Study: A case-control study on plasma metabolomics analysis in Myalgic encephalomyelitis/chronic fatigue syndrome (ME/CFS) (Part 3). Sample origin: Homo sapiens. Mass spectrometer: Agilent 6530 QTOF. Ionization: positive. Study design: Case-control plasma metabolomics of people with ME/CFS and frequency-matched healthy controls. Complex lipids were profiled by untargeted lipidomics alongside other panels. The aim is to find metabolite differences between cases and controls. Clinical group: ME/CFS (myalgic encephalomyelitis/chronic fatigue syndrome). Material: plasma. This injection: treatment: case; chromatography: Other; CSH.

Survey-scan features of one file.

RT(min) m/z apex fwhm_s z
3.30 571.927 2.7e3 5 -
3.30 630.194 6.6e3 2 1
3.30 214.192 6.4e3 11 -
3.30 399.317 4.0e3 4 -
3.30 750.557 2.9e3 8 -
3.31 615.953 2.6e3 6 -
3.32 562.950 1.0e4 95 -
3.32 228.107 3.8e3 3 -
3.32 508.866 3.0e3 14 -
3.32 443.352 2.6e3 5 -
3.32 123.087 2.3e3 5 -
3.33 606.972 4.5e3 51 -
3.33 440.215 3.0e3 9 -
3.33 214.087 2.7e3 6 -
3.34 381.296 6.0e3 5 -
3.34 323.193 3.8e3 8 -
3.34 791.560 2.6e3 3 2
3.34 527.408 2.4e3 5 -
3.34 276.201 2.3e3 7 -
3.35 258.099 4.1e3 3 -
3.35 237.171 2.5e3 4 -
3.35 350.297 4.9e3 3 -
3.35 769.547 4.2e3 3 -
3.35 199.171 2.4e3 12 -
3.35 472.417 2.3e3 5 -
3.36 748.035 5.1e3 10 1
3.36 272.262 2.7e3 4 -
3.36 269.252 2.6e3 5 -
3.36 783.496 2.4e3 7 -
3.37 206.094 2.4e3 3 -
3.38 725.519 6.7e3 3 2
3.39 703.506 1.0e4 3 2
3.39 267.254 4.2e3 20 -
3.39 152.101 2.8e3 4 -
3.39 446.415 2.2e3 2 -
3.40 242.226 2.3e3 3 -
3.40 152.051 2.3e3 4 -
3.40 681.492 9.7e3 3 2
3.40 153.137 2.6e3 6 -
3.41 166.100 3.7e3 8 -
3.41 572.361 2.3e3 4 -
3.42 567.416 8.2e3 2 -
3.42 635.480 2.3e3 2 -
3.43 165.113 4.1e3 18 -
3.44 261.147 9.1e3 3 -
3.44 691.417 6.2e3 4 1
3.44 167.033 5.3e3 3 -
3.44 449.336 4.7e3 3 -
3.44 429.238 3.8e3 3 -
3.45 151.098 3.1e3 16 -
3.45 1212.868 3.1e3 4 1
3.45 750.566 2.7e3 13 -
3.45 1168.846 4.2e3 3 1
3.45 610.432 2.9e3 2 -
3.46 371.313 9.8e3 3 -
3.46 482.281 9.0e3 3 -
3.46 481.274 7.1e3 2 -
3.46 635.491 2.2e3 2 2
3.47 458.418 5.3e3 3 -
3.47 1124.818 4.9e3 3 1
3.47 521.894 2.8e3 4 -
3.48 228.104 3.4e3 4 -
3.48 350.253 2.8e3 4 -
3.48 430.385 2.5e3 9 -
3.48 281.163 2.4e3 5 -
3.49 255.234 5.5e3 28 -
3.49 425.444 9.9e3 3 -
3.49 1080.794 6.5e3 3 1
3.49 300.146 6.2e3 10 -
3.49 426.447 4.7e3 3 -
3.50 1036.771 7.3e3 2 1
3.50 559.948 6.9e3 79 -
3.50 258.100 4.4e3 19 -
3.50 440.217 3.0e3 8 -
3.51 197.177 4.5e3 13 -
3.51 242.123 4.1e3 10 -
3.51 206.092 2.7e3 8 -
3.51 664.507 2.5e3 4 -
3.52 505.389 9.5e3 3 2
3.52 992.745 7.4e3 3 1
3.52 373.331 5.1e3 4 -
3.52 300.285 4.7e3 5 1
3.52 460.431 3.3e3 5 -
3.52 242.225 3.0e3 8 -
3.52 521.887 2.2e3 6 -
3.53 390.357 4.8e3 3 -
3.54 948.716 8.9e3 3 1
3.54 483.374 6.4e3 3 2
3.54 480.400 5.8e3 2 -
3.54 411.341 3.0e3 6 -
3.54 272.263 2.9e3 12 -
3.54 410.471 2.9e3 3 -
3.54 502.821 4.2e3 11 -
3.54 162.117 2.8e3 8 -
3.54 572.361 2.6e3 4 -
3.55 904.691 8.5e3 3 1
3.55 138.906 3.6e3 3 -
3.55 409.379 3.5e3 2 -
3.56 178.121 4.3e3 12 -
3.58 451.457 3.0e3 4 -
